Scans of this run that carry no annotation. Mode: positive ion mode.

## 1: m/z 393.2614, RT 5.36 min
98.0968: 1000
115.0368: 564
182.1543: 176
281.1351: 54
311.1172: 512
393.2610: 491

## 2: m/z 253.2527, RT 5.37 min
57.0706: 866
67.0549: 250
69.0705: 154
71.0862: 1000
81.0704: 573
85.1016: 276
95.0859: 513
109.1015: 188
123.1169: 157
141.1272: 140

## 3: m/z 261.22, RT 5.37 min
67.0549: 445
79.0547: 590
81.0704: 591
93.0703: 1000
95.0859: 544
107.0858: 797
121.1013: 694
135.1169: 526
243.2107: 423
261.2211: 477

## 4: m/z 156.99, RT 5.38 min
74.9381: 313
92.9485: 104
97.0079: 60
106.9922: 148
115.9642: 1000
125.0026: 189
133.9746: 217

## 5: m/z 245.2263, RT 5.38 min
81.0702: 414
91.0544: 421
95.0858: 514
105.0701: 426
119.0856: 626
121.1012: 413
133.1010: 1000
147.1165: 617
161.1321: 567
245.2263: 924

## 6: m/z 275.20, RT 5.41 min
67.0548: 229
81.0704: 340
91.0546: 425
105.0702: 740
119.0856: 564
131.0856: 276
133.1012: 1000
145.1012: 281
147.1168: 613
275.2005: 848

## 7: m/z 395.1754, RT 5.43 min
81.0703: 31
98.0967: 1000
99.0998: 32
182.1536: 166
311.1169: 612
312.1200: 40
335.1882: 57
353.1990: 71

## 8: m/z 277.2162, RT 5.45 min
67.0550: 299
79.0549: 532
81.0706: 425
93.0705: 1000
95.0861: 380
105.0703: 187
107.0860: 655
121.1016: 585
135.1171: 687
149.1328: 271

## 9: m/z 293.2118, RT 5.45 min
67.0550: 320
79.0549: 259
81.0706: 503
93.0705: 371
95.0862: 373
107.0861: 373
119.0860: 285
121.1016: 251
133.1015: 266
219.1748: 1000

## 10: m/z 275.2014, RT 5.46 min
81.0706: 406
91.0549: 533
93.0706: 300
105.0705: 792
119.0860: 843
133.1016: 1000
145.1016: 313
147.1172: 737
219.1747: 430
275.2013: 843

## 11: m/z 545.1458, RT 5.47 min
427.0818: 235
429.1003: 222
441.0992: 151
445.0923: 289
456.0847: 196
459.1085: 1000
460.1133: 226
470.1002: 213
471.1084: 430
487.1032: 609

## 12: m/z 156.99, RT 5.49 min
74.9380: 301
92.9484: 104
97.0079: 59
106.9921: 153
115.9642: 1000
125.0025: 196
133.9745: 198

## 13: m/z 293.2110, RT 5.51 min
55.0185: 967
55.0549: 809
67.0547: 518
81.0703: 817
93.0702: 590
95.0494: 642
95.0858: 634
107.0857: 445
125.0960: 1000
151.1115: 525

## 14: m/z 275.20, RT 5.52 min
81.0704: 505
91.0546: 449
93.0701: 394
105.0701: 878
107.0857: 383
119.0855: 830
131.0855: 317
133.1011: 1000
147.1166: 704
275.2003: 990

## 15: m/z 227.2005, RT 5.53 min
55.0549: 1000
56.0582: 32
57.0705: 130
83.0859: 640
84.0893: 30
89.0601: 35
145.1223: 105

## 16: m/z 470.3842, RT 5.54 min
60.0450: 1000
67.0547: 108
81.0703: 147
95.0858: 163
109.1013: 103
121.1012: 96
198.1488: 253
216.1594: 480
280.2635: 172
298.2735: 139

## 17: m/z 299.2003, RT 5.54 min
147.0802: 151
173.0959: 559
187.1115: 466
197.0956: 152
199.1115: 366
201.1274: 203
211.1116: 594
213.1271: 1000
225.1271: 247
281.1896: 264

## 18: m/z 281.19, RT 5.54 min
95.0859: 471
109.1015: 405
173.0961: 471
185.0961: 211
187.1116: 369
197.0960: 304
211.1117: 1000
225.1274: 664
239.1430: 347
281.1899: 723

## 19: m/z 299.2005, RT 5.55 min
173.0960: 577
187.1116: 469
199.1116: 382
201.1274: 221
211.1115: 603
212.1152: 187
213.1272: 1000
214.1307: 321
225.1271: 251
281.1897: 242

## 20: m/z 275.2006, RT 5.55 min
67.0548: 578
79.0547: 595
93.0702: 590
105.0701: 763
107.0858: 705
119.0857: 702
133.1012: 794
147.1168: 576
149.0960: 1000
275.2004: 646

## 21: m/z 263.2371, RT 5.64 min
67.0549: 595
81.0704: 986
93.0704: 254
95.0860: 1000
109.1015: 619
121.1014: 250
123.1170: 281
133.1013: 266
245.2266: 215
263.2370: 251

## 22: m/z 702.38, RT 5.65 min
347.0950: 68
539.3193: 1000
540.3228: 468
541.3265: 42
702.3752: 538

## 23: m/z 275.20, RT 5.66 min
81.0704: 385
91.0547: 486
93.0703: 358
95.0858: 344
105.0702: 738
107.0858: 424
119.0858: 825
133.1013: 1000
147.1168: 768
275.2006: 873

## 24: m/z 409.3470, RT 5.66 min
81.0704: 466
95.0859: 862
107.0858: 670
109.1013: 414
119.0856: 596
121.1013: 500
147.1169: 623
159.1167: 654
187.1481: 1000
201.1638: 568

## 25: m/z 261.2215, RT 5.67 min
79.0548: 497
81.0704: 555
93.0703: 854
95.0859: 546
107.0858: 601
121.1014: 620
131.0855: 431
135.1169: 482
243.2107: 1000
261.2213: 599

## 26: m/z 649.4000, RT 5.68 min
174.9901: 308
185.0108: 297
189.0057: 758
193.0524: 200
203.0216: 356
211.0261: 184
215.0213: 271
237.0419: 283
334.1540: 189
335.1520: 1000

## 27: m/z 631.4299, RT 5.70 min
189.0061: 56
317.1794: 577
318.1826: 51
335.1550: 50
335.1901: 1000
336.1931: 88
353.2007: 103

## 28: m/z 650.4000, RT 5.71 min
174.9900: 400
185.0110: 298
189.0055: 874
203.0210: 277
215.0209: 286
225.0414: 220
237.0412: 245
335.1519: 1000
336.1535: 345
337.1465: 240

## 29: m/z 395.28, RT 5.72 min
81.0704: 47
95.0861: 34
98.0970: 1000
182.1540: 142
311.1177: 493
312.1210: 60
395.2779: 165

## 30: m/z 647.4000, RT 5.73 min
283.1150: 70
285.1306: 47
329.1203: 44
331.1355: 277
332.1556: 226
333.1517: 1000
334.1551: 76
350.1641: 31
351.1607: 151

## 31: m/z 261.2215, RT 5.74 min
67.0550: 421
79.0549: 528
81.0705: 630
93.0704: 910
95.0861: 557
107.0860: 817
121.1015: 758
135.1172: 559
243.2111: 1000
261.2216: 665

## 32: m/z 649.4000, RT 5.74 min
174.9898: 429
179.0367: 207
185.0109: 255
189.0055: 896
199.0263: 250
203.0207: 396
211.0265: 197
237.0423: 281
251.0581: 227
335.1523: 1000

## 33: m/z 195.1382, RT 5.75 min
67.0549: 697
79.0548: 310
81.0341: 531
81.0704: 1000
93.0703: 655
95.0859: 520
107.0859: 269
133.1013: 318
135.1169: 643
159.1168: 275

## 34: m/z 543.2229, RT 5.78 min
105.0700: 86
133.0650: 155
161.0596: 540
178.0623: 53
179.0338: 661
191.0705: 61
192.0779: 185
193.0859: 81
207.0287: 1000
208.0317: 57

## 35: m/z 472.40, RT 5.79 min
60.0451: 1000
95.0859: 141
109.1016: 103
114.0915: 173
189.1640: 113
198.1488: 219
216.1594: 462
217.1599: 90
282.2789: 331
300.2893: 189

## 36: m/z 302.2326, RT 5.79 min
81.0704: 562
85.0288: 34
95.0859: 405
99.0808: 49
105.0704: 36
123.0806: 1000
124.0840: 43
141.0910: 533
142.0945: 34

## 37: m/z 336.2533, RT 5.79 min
67.0548: 126
81.0704: 211
93.0703: 171
100.1124: 261
154.1226: 133
177.1272: 218
276.2323: 247
294.2428: 1000
318.2428: 157
336.2544: 140

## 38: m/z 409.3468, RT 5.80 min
95.0859: 695
107.0858: 492
109.1015: 407
121.1014: 499
149.1325: 575
163.1481: 378
175.1482: 382
177.1638: 723
203.1794: 1000
205.1587: 592

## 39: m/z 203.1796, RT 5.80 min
81.0704: 274
95.0859: 494
105.0702: 717
107.0858: 227
109.1014: 450
119.0857: 439
133.1012: 785
147.1168: 966
161.1325: 367
203.1795: 1000

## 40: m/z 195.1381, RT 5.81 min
67.0548: 578
79.0547: 320
81.0340: 291
81.0704: 1000
93.0703: 678
95.0859: 537
107.0858: 344
133.1011: 274
135.1168: 541
159.1167: 285

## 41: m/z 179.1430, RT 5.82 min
67.0549: 752
79.0547: 545
81.0704: 1000
83.0496: 320
91.0546: 444
93.0702: 437
95.0859: 821
97.0651: 358
119.0857: 405
179.1431: 722

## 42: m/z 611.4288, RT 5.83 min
317.2094: 1000
318.2099: 77
335.2072: 906
336.2088: 164
353.2182: 157

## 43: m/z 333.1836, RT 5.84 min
81.0701: 772
131.0861: 620
225.0798: 689
237.0807: 838
251.0948: 893
281.0975: 823
283.1140: 1000
300.1979: 781
329.1202: 694
331.1362: 890

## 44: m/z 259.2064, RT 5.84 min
105.0704: 530
117.0702: 273
131.0858: 250
133.1015: 265
143.0858: 221
145.1014: 308
147.1171: 341
161.1328: 344
189.1278: 1000
259.2061: 575

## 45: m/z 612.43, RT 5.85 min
317.2089: 969
318.2112: 290
335.2063: 1000
336.2086: 392
337.2035: 110
353.2180: 198
354.2179: 51
355.2124: 40
375.6819: 33
478.9685: 33

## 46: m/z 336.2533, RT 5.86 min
64.0028: 239
67.0549: 262
69.0705: 204
81.0703: 378
93.0704: 257
95.0859: 261
107.0856: 172
276.2320: 279
294.2426: 1000
336.2538: 311

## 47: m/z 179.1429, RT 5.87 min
67.0549: 748
79.0548: 551
81.0704: 1000
83.0497: 346
91.0547: 457
93.0703: 462
95.0859: 903
97.0652: 407
119.0857: 461
179.1430: 764

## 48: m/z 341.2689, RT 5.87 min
55.0550: 489
57.0706: 322
67.0549: 315
69.0705: 1000
81.0704: 602
83.0860: 881
95.0859: 604
97.1016: 568
109.1016: 399
133.1013: 296

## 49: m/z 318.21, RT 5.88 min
56.9653: 338
60.0451: 309
93.0698: 287
95.0860: 330
97.9918: 282
107.0857: 459
199.1329: 281
216.1523: 516
225.1575: 543
318.2102: 1000

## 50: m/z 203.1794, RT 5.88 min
81.0703: 318
95.0859: 495
105.0701: 403
107.0858: 313
109.1014: 615
119.0856: 303
121.1013: 243
133.1011: 435
147.1167: 817
203.1793: 1000

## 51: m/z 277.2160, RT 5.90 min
67.0548: 251
79.0547: 446
81.0703: 413
93.0702: 1000
95.0859: 341
105.0702: 204
107.0858: 596
121.1013: 415
135.1168: 361
149.1323: 253

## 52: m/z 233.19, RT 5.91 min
57.0705: 47
81.0703: 12
95.0859: 6
121.1015: 16
133.1012: 19
135.1169: 7
215.1804: 7
217.1588: 141
218.1624: 16
233.1900: 1000

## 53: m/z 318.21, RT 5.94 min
60.0450: 89
67.0549: 47
69.0703: 42
95.0856: 61
174.8687: 39
225.1599: 41
243.8643: 55
318.2114: 1000

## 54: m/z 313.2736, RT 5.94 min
57.0342: 282
57.0706: 1000
67.0548: 163
69.0704: 154
71.0861: 759
81.0704: 233
83.0860: 190
85.1016: 447
95.0859: 351
109.1014: 184

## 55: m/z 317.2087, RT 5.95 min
64.6020: 372
64.6057: 182
77.1771: 60
96.7740: 124
113.2851: 65
135.7201: 52
170.4295: 56
186.1489: 69
309.8386: 63
317.2086: 1000

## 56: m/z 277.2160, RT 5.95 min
67.0548: 848
69.0705: 755
79.0547: 671
81.0340: 817
81.0704: 880
93.0703: 1000
95.0495: 701
95.0859: 474
107.0858: 635
277.2160: 525

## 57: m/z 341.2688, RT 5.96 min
55.0549: 439
57.0706: 267
67.0549: 282
69.0705: 1000
81.0704: 593
83.0860: 769
95.0859: 490
97.1015: 510
109.1015: 336
133.1012: 246

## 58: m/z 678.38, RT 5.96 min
347.0950: 50
515.3198: 1000
516.3229: 437
517.3259: 43
678.3755: 570

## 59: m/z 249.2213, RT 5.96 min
55.0550: 405
67.0549: 739
69.0705: 896
81.0340: 1000
81.0704: 831
93.0703: 371
95.0496: 858
95.0860: 518
151.1118: 692
249.2211: 519

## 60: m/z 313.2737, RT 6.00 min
57.0342: 324
57.0706: 1000
67.0549: 166
69.0704: 196
71.0861: 840
81.0703: 278
83.0859: 172
85.1017: 422
95.0858: 388
109.1014: 195

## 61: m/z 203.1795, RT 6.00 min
81.0703: 491
95.0859: 298
105.0701: 303
107.0857: 150
109.1014: 254
119.0857: 298
133.1012: 479
147.1167: 1000
161.1324: 247
203.1793: 632

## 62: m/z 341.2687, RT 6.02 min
55.0549: 432
57.0705: 523
67.0548: 451
69.0704: 1000
71.0860: 307
81.0703: 738
83.0859: 863
95.0858: 686
97.1013: 633
109.1012: 380

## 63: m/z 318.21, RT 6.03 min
60.0450: 199
67.0549: 155
81.0704: 211
107.0856: 125
109.1012: 162
119.0857: 135
123.1170: 130
133.1008: 156
199.1328: 124
318.2094: 1000

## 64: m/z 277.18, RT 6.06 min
67.0548: 356
69.0705: 341
79.0547: 520
81.0703: 519
93.0703: 1000
95.0858: 304
107.0858: 549
121.1013: 317
135.1167: 264
137.0596: 317

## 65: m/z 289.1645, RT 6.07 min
57.0706: 1000
67.0548: 58
69.0341: 150
81.0340: 176
85.0289: 121
97.0287: 85
109.0287: 108
109.1013: 96
127.0391: 66
127.1118: 176

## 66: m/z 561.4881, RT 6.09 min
67.0548: 600
69.0704: 354
81.0703: 905
83.0860: 355
95.0858: 1000
97.1015: 299
107.0857: 202
109.1013: 531
121.1013: 218
123.1169: 243

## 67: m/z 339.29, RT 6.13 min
55.0549: 559
67.0548: 416
69.0705: 1000
81.0703: 624
83.0860: 835
95.0859: 660
97.1015: 575
121.1012: 393
176.9854: 401
191.0008: 659

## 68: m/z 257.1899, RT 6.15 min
55.0549: 168
83.0861: 216
131.0854: 267
145.1010: 454
157.1013: 214
169.1010: 446
171.1167: 1000
173.1323: 166
183.1167: 269
239.1792: 206

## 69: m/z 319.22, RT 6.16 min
60.0450: 136
61.0112: 248
67.0549: 149
81.0701: 196
83.0862: 152
93.0704: 193
107.0857: 169
149.0970: 148
195.1180: 151
319.2239: 1000

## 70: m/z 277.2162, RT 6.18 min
67.0548: 366
69.0705: 220
79.0547: 589
81.0704: 490
93.0703: 1000
95.0859: 417
107.0858: 724
121.1013: 671
135.1168: 679
149.1324: 284

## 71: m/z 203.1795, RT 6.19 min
95.0859: 521
105.0702: 234
107.0858: 327
109.1014: 397
119.0857: 226
121.1014: 182
133.1012: 203
147.1167: 469
161.1324: 172
203.1794: 1000

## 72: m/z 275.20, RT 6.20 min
81.0704: 403
91.0547: 383
105.0702: 398
119.0858: 393
131.0856: 448
133.1012: 487
145.1012: 655
147.1168: 419
215.1794: 1000
275.2006: 620

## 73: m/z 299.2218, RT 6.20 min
57.0706: 1000
67.0549: 135
71.0861: 688
81.0704: 61
95.0859: 35
99.0808: 392
109.1015: 136
127.1120: 165

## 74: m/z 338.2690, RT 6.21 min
57.0706: 360
67.0549: 693
69.0705: 630
81.0704: 1000
93.0703: 350
95.0859: 890
109.1015: 397
121.1012: 394
296.2581: 976
310.2737: 368

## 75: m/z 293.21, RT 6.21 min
67.0548: 712
81.0704: 996
93.0701: 546
95.0859: 1000
105.0704: 422
107.0858: 605
109.1014: 530
119.0856: 495
121.1012: 464
293.2118: 550

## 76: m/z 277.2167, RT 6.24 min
67.0549: 304
69.0705: 200
79.0549: 567
81.0705: 373
93.0704: 1000
95.0861: 299
107.0860: 603
121.1015: 600
135.1170: 624
149.1326: 290

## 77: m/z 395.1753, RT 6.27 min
57.0706: 45
81.0705: 37
98.0969: 1000
167.0370: 42
170.9956: 57
174.9904: 93
182.1542: 169
189.0059: 218
191.0011: 65
311.1176: 532

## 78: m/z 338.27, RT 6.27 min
60.0452: 136
67.0550: 228
69.0705: 159
81.0704: 340
95.0861: 343
109.1016: 143
140.1071: 124
261.2220: 141
278.2481: 321
296.2588: 1000

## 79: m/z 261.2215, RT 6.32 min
67.0549: 453
79.0547: 428
81.0704: 704
93.0704: 712
95.0860: 703
107.0859: 529
121.1015: 649
135.1168: 422
243.2111: 596
261.2214: 1000

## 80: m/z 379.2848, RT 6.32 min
55.0550: 189
67.0549: 759
69.0705: 247
79.0547: 173
81.0704: 993
83.0860: 268
93.0703: 285
95.0859: 1000
107.0859: 185
109.1015: 489

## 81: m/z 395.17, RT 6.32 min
98.0968: 1000
174.9903: 114
182.1540: 165
187.0266: 80
189.0058: 245
199.0265: 115
201.0423: 120
213.0418: 83
270.0762: 90
311.1173: 521

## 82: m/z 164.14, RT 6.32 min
72.9377: 114
81.0704: 15
90.9482: 46
107.0858: 20
113.9640: 475
121.1016: 14
131.9744: 113
140.9846: 20
164.1435: 1000

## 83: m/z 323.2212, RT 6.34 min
57.0706: 367
63.9084: 292
93.0702: 243
107.0859: 545
133.1012: 652
135.1169: 325
137.0596: 200
161.0961: 551
179.1067: 1000
197.1168: 159

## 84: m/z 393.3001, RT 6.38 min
67.0549: 469
71.0861: 591
79.0547: 728
81.0704: 658
93.0703: 1000
95.0859: 662
107.0859: 676
121.1015: 556
133.1011: 322
135.1169: 388

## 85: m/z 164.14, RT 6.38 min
72.9377: 164
90.9481: 70
113.9639: 583
131.9742: 145
164.1433: 1000

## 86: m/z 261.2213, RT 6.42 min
67.0548: 556
79.0547: 518
81.0703: 917
93.0702: 853
95.0858: 833
107.0857: 693
121.1012: 854
135.1167: 720
243.2106: 900
261.2210: 1000

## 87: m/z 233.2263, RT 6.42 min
67.0548: 553
79.0547: 255
81.0703: 624
93.0702: 405
95.0858: 595
107.0857: 326
121.1012: 1000
135.1167: 873
149.1323: 247
233.2260: 287

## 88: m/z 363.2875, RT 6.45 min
69.0704: 52
81.0703: 165
91.0546: 67
93.0704: 50
95.0860: 126
107.0856: 133
109.1015: 56
121.1011: 144
133.1012: 48
363.2871: 1000

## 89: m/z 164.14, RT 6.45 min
72.9377: 147
90.9481: 61
99.9485: 17
107.0857: 17
113.9639: 548
131.9742: 151
140.9844: 25
164.1433: 1000

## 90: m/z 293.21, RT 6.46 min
64.0951: 146
67.0550: 93
71.0861: 183
81.0703: 103
93.0703: 82
95.0496: 140
95.0859: 135
151.1118: 1000
177.1277: 80
293.2103: 108

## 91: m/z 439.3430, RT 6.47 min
57.0706: 976
67.0547: 600
81.0339: 351
81.0703: 1000
93.0702: 357
95.0859: 727
109.0285: 328
109.1013: 713
121.1014: 330
177.1273: 341

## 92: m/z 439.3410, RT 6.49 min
57.0706: 1000
67.0548: 530
81.0339: 222
81.0704: 699
93.0703: 345
95.0859: 541
107.0857: 269
109.1014: 612
121.1011: 237
177.1272: 258

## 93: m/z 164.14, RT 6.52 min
72.9377: 141
90.9481: 53
113.9639: 546
131.9742: 142
140.9844: 27
164.1433: 1000

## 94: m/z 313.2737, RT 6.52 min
57.0342: 264
57.0706: 1000
67.0548: 142
69.0704: 165
71.0861: 763
81.0704: 214
83.0860: 191
85.1016: 427
95.0858: 329
109.1013: 164

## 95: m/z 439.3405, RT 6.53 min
57.0706: 1000
67.0548: 693
69.0706: 386
81.0704: 875
93.0703: 392
95.0859: 660
107.0858: 420
109.1015: 719
121.1013: 457
135.1170: 321

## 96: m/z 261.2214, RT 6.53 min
67.0549: 527
79.0547: 533
81.0704: 750
93.0703: 1000
95.0859: 697
107.0858: 896
121.1013: 958
135.1168: 720
149.1325: 585
261.2211: 620

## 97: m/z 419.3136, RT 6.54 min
55.0548: 574
67.0548: 524
81.0702: 1000
93.0704: 539
95.0861: 618
107.0858: 545
109.1016: 523
119.0856: 483
121.1013: 714
133.1013: 544

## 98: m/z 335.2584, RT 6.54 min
57.0342: 327
67.0549: 713
81.0704: 1000
93.0703: 448
95.0859: 929
107.0859: 377
109.1015: 469
121.1013: 397
135.1169: 397
189.0056: 281

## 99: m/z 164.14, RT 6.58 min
63.9534: 37
72.9377: 146
81.0704: 20
90.9481: 53
93.0705: 17
107.0860: 20
113.9640: 552
131.9743: 141
140.9846: 29
164.1434: 1000

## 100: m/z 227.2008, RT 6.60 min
55.0550: 1000
56.0584: 35
57.0706: 184
69.0706: 31
83.0861: 562
84.0896: 31
89.0602: 74
97.1017: 42
125.0967: 34
145.1225: 106

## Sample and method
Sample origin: Euphorbiaceae
Acquired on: Q-Exactive Plus
Preparation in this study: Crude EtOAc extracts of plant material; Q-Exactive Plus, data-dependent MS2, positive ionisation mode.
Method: Q-Exactive Plus, ddMS2, positive mode
Material: plant crude extract
Setting: New Caledonia
Extract: ethyl acetate
Project: New Caledonian Euphorbiaceae part1
